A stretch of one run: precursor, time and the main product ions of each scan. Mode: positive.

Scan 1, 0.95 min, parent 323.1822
strong (>30%): 112.0502 127.0860 264.1335
medium (5-30%): 84.0462 84.0831 110.0691 128.0898 129.1028 130.0855 132.0782 136.0745 147.1113 150.0549 176.0709 219.0763 262.1239 305.1123
weak (<5%): 72.0831 86.0981 95.0621 102.0579 120.0768 122.0615 137.0445 153.0593 187.0709 188.1471 209.0773 221.1260 253.0927 265.1405

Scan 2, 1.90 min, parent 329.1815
strong (>30%): 183.0075 201.0179 219.0282
medium (5-30%): 70.0667 84.0471 84.9620 86.0989 113.0722 116.0718 128.9841 129.0657 155.0826 161.0114 164.9959 169.1337 196.1466 197.1288 215.1407 219.0001 220.0334 225.1222 229.0119 237.0373 247.0219 295.1268
weak (<5%): 129.1049 202.0286

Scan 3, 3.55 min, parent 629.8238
strong (>30%): 86.0980 226.0826 244.0929 357.1776
medium (5-30%): 84.0455 102.0563 120.0805 136.0754 175.1188 181.0618 187.0716 199.0716 199.1808 200.1384 201.1228 215.1390 216.0979 227.0671 228.1336 229.1187 229.1546 243.1348 245.0965 251.1019 258.1082 272.1335 294.1458 311.1717 312.1584 329.1831 339.1663 342.2036 358.1793 474.2430 561.2740 562.2760

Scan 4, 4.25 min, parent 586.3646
strong (>30%): 199.1809 227.1754 247.1114
medium (5-30%): 70.0678 86.0978 228.1782 248.1138
weak (<5%): 72.0837 87.1011 120.0820 129.1030 130.0670 136.0760 150.0596 159.0927 169.1350 183.1503 185.1656 197.1288 199.1090 200.1842 201.1188 211.1443 213.1600 215.1392 229.1548 242.1499 243.1337 249.1083 324.2296 340.2584 342.2059 360.1963 361.1973

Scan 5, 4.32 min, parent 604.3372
strong (>30%): 120.0815 229.1548
medium (5-30%): 70.0680 86.0982 136.0777 159.0906 200.1396 201.1237 213.1607 215.1370 217.1338 228.1346 229.1187 230.1591 263.1401 376.2218
weak (<5%): 129.1022 132.1013 143.1189 147.1150 169.1335 183.1493 185.1636 186.1248 187.1443 197.1268 199.1816 213.0857 214.1175 230.1189 235.1067 245.1283 262.1169 326.1699 376.1898 377.2232

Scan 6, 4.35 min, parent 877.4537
strong (>30%): 279.1338 351.2024 629.3308 630.3337
medium (5-30%): 70.0681 86.0985 120.0809 136.0772 159.0931 215.1380 229.1539 244.1670 252.1325 280.1363 300.1585 323.2069 352.2046 371.1915 376.2231 500.2355 631.3329 647.3095 700.2651 799.3394 875.4397 877.4611
weak (<5%): 183.1470 229.1158 230.1593 243.1336 285.1328 314.1708 324.2099 464.2872 648.3017 742.4093

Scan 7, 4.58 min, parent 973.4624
strong (>30%): 86.0981 217.1367 235.1171 245.1322 245.1862 345.1045 376.2260 458.1904 559.2383 729.3095 729.8102 730.3120 785.8540 786.3527 786.8532 851.3729 851.8739 899.3863
medium (5-30%): 104.0538 130.0658 159.0915 229.1188 230.0783 343.1601 500.7219 548.2559 713.2952 720.8022 721.3029 772.3506 852.3721 900.3834 907.9133 908.4078 908.9188 971.4390

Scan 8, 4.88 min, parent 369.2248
strong (>30%): 369.2252
medium (5-30%): 86.0976 145.1005 165.0930 197.1337 275.1158 277.2263 351.1806 353.1944

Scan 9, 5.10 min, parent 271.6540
strong (>30%): 254.0565 269.0800
medium (5-30%): 95.0880 105.0706 118.0420 137.0239 197.0605 198.0654 213.0906 214.0943 225.0534 226.0622 227.0639 237.0541 238.0538 253.0496 255.0601 270.0843
weak (<5%): 81.0713 93.0728 109.1006 119.0857 121.1035 133.1018 135.1183 154.0249 156.0557 159.1186 161.1304 169.0635 170.0735 181.0641 182.0724 206.1148 215.1184 224.1234

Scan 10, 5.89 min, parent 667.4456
strong (>30%): 353.2001 371.2105
medium (5-30%): 335.1900 354.2032 372.2141
weak (<5%): 231.0907 336.1936 355.2049 357.1953 373.2151 667.4456

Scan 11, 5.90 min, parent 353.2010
strong (>30%): 231.0906 335.1892 353.1999
medium (5-30%): 213.0811 247.0841 317.1782 323.1887 336.1958 351.1847
weak (<5%): 81.0726 91.0552 95.0856 109.0994 119.0860 133.1022 135.1165 161.1321 195.0712 197.0839 199.0651 201.0788 205.0753 211.0636 217.0757 229.0743 232.0933 233.1045 243.0930 259.1209 261.0966 305.1792 314.2712 325.2126 333.1750 337.1944 341.2016

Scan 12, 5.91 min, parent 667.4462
strong (>30%): 353.2003 371.2104
medium (5-30%): 335.1898 354.2033 372.2140
weak (<5%): 231.0903 336.1922 337.2353 355.2051 357.1923 373.2162 667.4496

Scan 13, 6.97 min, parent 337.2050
strong (>30%): 337.2050
medium (5-30%): 319.1933 320.1969
weak (<5%): 81.0709 95.0825 97.0666 109.1015 110.9759 119.0860 121.1027 133.1041 135.1192 146.9926 147.1198 149.1333 161.1323 166.0209 186.0545 187.0646 195.0641 199.0619 217.0710 222.0800 258.1164 259.1206 267.1288 271.1210 311.2194 319.1447 323.1888 335.1871

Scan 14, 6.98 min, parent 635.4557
strong (>30%): 337.2054 355.2156
medium (5-30%): 338.2086 356.2191 635.4561
weak (<5%): 339.2100 357.2198 359.2061

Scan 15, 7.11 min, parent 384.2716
strong (>30%): 337.2049 338.2073 355.2163
medium (5-30%): 112.9929 131.0009 135.1172 149.0123 167.0229 170.1142 179.1208 198.1274 243.0894 261.1000 319.1940 320.2028 321.2098 339.1483 339.2231 345.1988 356.2162 377.2344
weak (<5%): 98.9759 322.2162

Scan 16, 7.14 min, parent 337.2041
strong (>30%): 337.2046
medium (5-30%): 243.0901 261.1016 319.1943 320.1994

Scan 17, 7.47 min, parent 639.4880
strong (>30%): 339.2203 357.2307 375.2422
medium (5-30%): 321.2091 340.2239 358.2344 376.2443 639.4865
weak (<5%): 322.2137 341.2219 343.2109 359.2342 377.2379

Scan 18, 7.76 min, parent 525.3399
strong (>30%): 525.3411
medium (5-30%): 467.3502 468.3541
weak (<5%): 159.1045 379.2532 465.3330

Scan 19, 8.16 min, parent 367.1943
strong (>30%): 367.1946
medium (5-30%): 97.9677 227.0604 341.1588
weak (<5%): 175.0264 181.0543 205.0405 249.0803

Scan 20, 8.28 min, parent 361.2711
strong (>30%): 337.2040
medium (5-30%): 319.1959 320.1958 338.2109 355.2110 356.2162
weak (<5%): 257.1049 339.2196

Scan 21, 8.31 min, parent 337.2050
strong (>30%): 337.2045
medium (5-30%): 131.0003 140.9831 149.0092 157.0164 166.9997 167.0391 170.9991 174.9906 182.9938 183.0338 184.9870 189.0060 191.0037 195.0674 199.0026 201.0027 203.0204 205.0187 205.0520 207.0243 319.1941
weak (<5%): 153.9940 155.0034

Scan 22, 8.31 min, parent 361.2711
strong (>30%): 337.2042
medium (5-30%): 319.1949 320.1995 338.2078 355.2159 361.2726
weak (<5%): 359.2262

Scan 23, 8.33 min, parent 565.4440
strong (>30%): 565.4440
medium (5-30%): 293.2090 295.2249
weak (<5%): 294.2125 296.2263 563.3672

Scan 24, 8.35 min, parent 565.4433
strong (>30%): 565.4443
medium (5-30%): 293.2090 295.2249
weak (<5%): 145.0878 147.1170 294.2109 296.2267 544.4869 562.4921 563.2742 563.3500 563.4301

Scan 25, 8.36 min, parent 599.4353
strong (>30%): 337.2045
medium (5-30%): 279.2320 319.1961 320.1970 338.2073 355.2155
weak (<5%): 135.1178 261.2228 297.2413 339.2111 341.1979 356.2200

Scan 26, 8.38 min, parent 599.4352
strong (>30%): 337.2054
medium (5-30%): 279.2329 319.1933 338.2058 355.2169
weak (<5%): 135.1168 217.1949 235.2067 261.2236 280.2357 297.2450 320.1992 325.2116 337.1309 339.2102 341.1947 356.2177

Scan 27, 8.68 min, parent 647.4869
strong (>30%): 337.2352 647.4836
medium (5-30%): 333.2390 334.2470 338.2384
weak (<5%): 309.2776 645.4901

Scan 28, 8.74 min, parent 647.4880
strong (>30%): 337.2352 647.4847
medium (5-30%): 333.2392 338.2398 339.2242
weak (<5%): 334.2409 363.2881 645.4839

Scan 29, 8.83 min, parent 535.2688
strong (>30%): 535.2704
medium (5-30%): 507.2638 508.2878
weak (<5%): 448.2187

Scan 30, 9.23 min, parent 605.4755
strong (>30%): 605.4769
medium (5-30%): 307.2231 321.2401
weak (<5%): 184.8915 308.2284 322.2419 547.2766 603.4059

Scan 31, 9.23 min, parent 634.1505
strong (>30%): 357.0690 634.1508
medium (5-30%): 73.0499 223.0629 224.0687 225.0611 226.0487 227.0397 285.0104 286.0115 287.0113 288.0082 299.0640 300.0632 301.0552 302.0625 355.0720 356.0713 358.0707 359.0669 361.0244 372.1061 373.1014 374.1012 432.0925 631.4076
weak (<5%): 360.0327 375.0820

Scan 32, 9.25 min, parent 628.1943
strong (>30%): 223.0630 285.0101 299.0614 355.0705 356.0688
medium (5-30%): 73.0477 149.0455 167.0553 224.0640 225.0417 266.9991 281.0508 282.0522 286.0096 287.0065 297.0817 300.0607 301.0595 303.0208 357.0670 359.0295 360.0280 361.0287 371.1029 372.1017 373.0878 429.0874
weak (<5%): 91.0579 226.0444 341.0177 358.0569 374.0957 430.0831 431.0871 445.1188 625.0319

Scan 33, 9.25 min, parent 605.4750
strong (>30%): 605.4750
medium (5-30%): 307.2205 308.2281 321.2384 603.4058
weak (<5%): 547.2667

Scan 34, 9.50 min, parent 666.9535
strong (>30%): 87.0446
medium (5-30%): 203.1261 646.4245

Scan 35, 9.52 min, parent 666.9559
strong (>30%): 87.0453 646.4335
medium (5-30%): 203.1247 663.4366

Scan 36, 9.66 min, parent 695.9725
strong (>30%): 87.0454 117.0933 145.0845 203.1295 319.2091 533.3351 675.9518

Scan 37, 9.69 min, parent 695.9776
strong (>30%): 87.0470 145.0858 693.4530
medium (5-30%): 675.4490

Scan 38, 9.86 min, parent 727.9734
strong (>30%): 87.0459 727.9744
medium (5-30%): 203.1267 704.4808 704.9646 724.8263 725.1458 725.4959 725.8345 726.1735
weak (<5%): 140.0696

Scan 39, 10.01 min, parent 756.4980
strong (>30%): 756.4948
medium (5-30%): 87.0452 203.1272
weak (<5%): 200.1266 341.1915 734.0000

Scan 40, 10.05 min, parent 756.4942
strong (>30%): 756.4929
medium (5-30%): 87.0456 200.1227 203.1266 733.9927
weak (<5%): 80.9504 591.3685 733.4979

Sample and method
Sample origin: Mus musculus
MS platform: maXis
Preparation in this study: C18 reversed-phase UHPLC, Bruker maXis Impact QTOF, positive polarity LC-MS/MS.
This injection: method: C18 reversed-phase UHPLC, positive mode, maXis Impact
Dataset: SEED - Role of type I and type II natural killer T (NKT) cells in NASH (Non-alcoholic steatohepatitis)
